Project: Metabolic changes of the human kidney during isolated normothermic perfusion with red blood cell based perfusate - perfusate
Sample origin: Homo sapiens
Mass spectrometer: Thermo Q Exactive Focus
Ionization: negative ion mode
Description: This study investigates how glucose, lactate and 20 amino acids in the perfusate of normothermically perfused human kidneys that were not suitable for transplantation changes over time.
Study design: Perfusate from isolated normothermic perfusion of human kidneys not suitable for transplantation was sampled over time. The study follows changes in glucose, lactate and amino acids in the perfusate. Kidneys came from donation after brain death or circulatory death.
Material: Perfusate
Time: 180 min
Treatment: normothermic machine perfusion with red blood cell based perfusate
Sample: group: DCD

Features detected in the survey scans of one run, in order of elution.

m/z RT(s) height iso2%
954.715 734 4.1e4 -
256.966 734 3.4e4 -
366.983 734 3.1e4 -
370.866 734 3.1e4 -
290.890 734 2.0e5 -
213.916 734 1.7e5 -
250.868 734 1.0e5 -
640.751 734 7.4e4 -
139.994 734 6.1e4 -
131.071 734 5.2e4 -
296.874 734 4.4e4 -
276.886 734 3.8e4 -
154.966 734 3.7e4 -
346.856 735 8.7e4 -
287.397 735 6.3e4 -
351.094 735 5.3e4 -
176.183 735 4.1e4 -
111.947 735 8.4e4 -
182.093 735 7.0e4 -
160.968 735 4.8e4 -
294.903 735 4.4e4 -
114.980 736 2.5e5 -
428.831 736 1.6e5 -
273.937 736 1.2e5 -
160.949 736 1.2e5 -
139.975 736 1.2e5 -
312.869 736 9.9e4 -
348.845 736 6.6e4 -
164.011 736 5.5e4 -
153.992 736 4.4e4 -
248.889 736 3.6e4 -
168.050 736 7.2e4 -
140.011 736 2.9e4 -
116.959 736 7.2e4 -
466.787 736 3.9e4 -
315.254 736 3.5e4 -
172.958 737 6.8e4 -
583.819 737 4.5e4 -
113.024 737 3.8e4 -
393.857 737 2.9e4 -
212.957 737 9.1e4 -
408.866 737 7.6e4 -
254.968 737 2.3e5 -
384.056 737 1.8e5 -
199.957 737 5.0e4 -
125.900 737 4.5e4 -
311.168 737 3.1e4 -
192.957 738 2.0e5 -
446.074 738 6.4e4 -
140.971 738 3.9e4 -
174.892 738 2.7e5 -
174.907 738 1.2e5 -
309.900 738 4.8e4 -
122.025 738 4.1e4 -
342.316 738 9.9e4 -
385.058 738 3.9e4 -
290.934 738 3.6e4 -
125.900 738 5.6e4 -
79.957 738 5.4e4 -
219.175 738 5.2e4 -
95.986 738 4.9e4 -
221.104 738 3.8e4 -
350.746 738 2.8e4 -
624.777 739 7.6e4 -
196.895 739 5.4e4 -
156.894 739 7.7e4 -
662.732 739 3.7e4 -
586.822 739 2.2e5 -
234.894 739 2.2e5 -
344.319 739 7.8e4 -
187.108 739 7.7e4 -
207.014 739 5.9e4 -
762.782 739 4.6e4 -
253.217 739 3.9e4 -
220.887 739 3.7e4 -
160.969 739 3.0e4 -
252.905 740 9.2e4 -
287.082 740 1.9e5 -
140.972 740 1.6e5 -
646.759 740 5.0e4 -
158.127 740 3.8e4 -
111.009 740 9.7e4 -
334.850 740 3.3e4 -
289.076 741 1.3e5 -
296.895 741 1.2e5 -
149.009 741 8.5e4 -
209.030 741 5.3e4 -
450.813 741 5.0e4 -
659.986 741 5.0e4 -
114.056 741 3.3e4 -
228.004 741 3.3e4 -
412.857 741 8.0e4 -
190.035 741 6.8e4 -
164.011 741 4.3e4 -
219.175 741 4.0e4 -
315.041 741 1.7e5 -
205.035 741 1.3e5 -
332.871 741 1.3e5 -
163.024 741 1.3e5 -
236.919 741 5.5e4 -
521.980 741 4.7e4 -
265.148 741 3.5e4 -
214.939 741 3.0e4 -
161.045 742 2.6e5 -
157.050 742 1.2e5 -
189.077 742 1.1e5 -
330.882 742 1.0e5 -
186.077 742 7.5e4 -
247.990 742 7.3e4 -
122.033 742 5.0e4 -
120.012 742 5.0e4 -
205.072 742 4.8e4 -
198.982 742 4.3e4 -
768.792 742 3.1e4 -
133.014 742 2.6e5 -
274.887 742 2.2e5 -
177.040 742 1.8e5 -
162.041 742 1.6e5 -
392.892 742 1.5e5 -
318.877 742 1.2e5 -
608.804 742 1.2e5 -
280.900 742 1.1e5 -
336.971 742 9.8e4 -
204.913 742 9.3e4 -
466.059 742 7.7e4 -
158.046 742 7.3e4 -
132.030 742 7.1e4 -
232.915 742 5.6e4 -
343.820 742 5.6e4 -
528.828 742 5.1e4 -
79.957 742 3.8e4 -
380.877 742 3.0e4 -
220.945 742 2.4e5 -
260.998 742 1.2e5 -
229.119 742 9.6e4 -
180.952 742 8.5e4 -
530.818 742 7.8e4 -
434.839 742 6.7e4 -
272.063 742 6.6e4 -
414.874 742 6.5e4 -
134.865 742 5.3e4 -
605.956 742 4.7e4 -
264.953 742 4.4e4 -
256.906 742 4.4e4 -
143.035 742 3.7e4 -
159.030 742 3.7e4 -
240.973 743 1.2e5 -
630.786 743 1.0e5 -
424.854 743 9.9e4 -
162.939 743 5.7e4 -
74.033 743 5.0e4 -
139.081 743 4.1e4 -
116.035 743 4.1e4 -
592.830 743 2.5e5 -
195.051 743 2.0e5 -
274.916 743 1.9e5 -
374.907 743 1.3e5 -
286.916 743 9.1e4 -
141.052 743 8.2e4 -
308.060 743 8.0e4 -
474.896 743 7.9e4 -
168.980 743 7.0e4 -
314.889 743 5.8e4 -
603.982 743 4.8e4 -
274.960 743 4.4e4 -
135.030 743 3.1e4 -
466.014 743 1.3e5 -
356.890 743 1.1e5 -
82.003 743 9.3e4 -
134.973 743 9.2e4 -
241.217 743 6.4e4 -
422.862 743 4.0e4 -
288.083 743 3.7e4 -
652.767 744 1.1e5 -
344.958 744 2.5e5 -
378.898 744 1.3e5 -
485.026 744 6.6e4 -
254.897 744 4.8e4 -
516.844 744 3.6e4 -
340.858 744 4.9e4 -
140.981 745 1.1e5 -
240.992 745 1.0e5 -
219.175 745 7.2e4 -
104.035 745 6.4e4 -
378.917 745 6.3e4 -
511.108 745 5.3e4 -
614.812 745 2.6e5 -
480.904 745 2.2e5 -
540.925 745 1.2e5 -
400.880 745 8.0e4 -
454.823 745 7.1e4 -
536.825 745 7.0e4 -
174.908 745 6.4e4 -
377.922 745 6.3e4 -
681.968 745 5.6e4 -
156.012 745 4.8e4 -
395.888 745 1.2e5 -
452.064 745 3.3e4 -
390.064 746 6.4e4 -
242.944 746 2.2e5 -
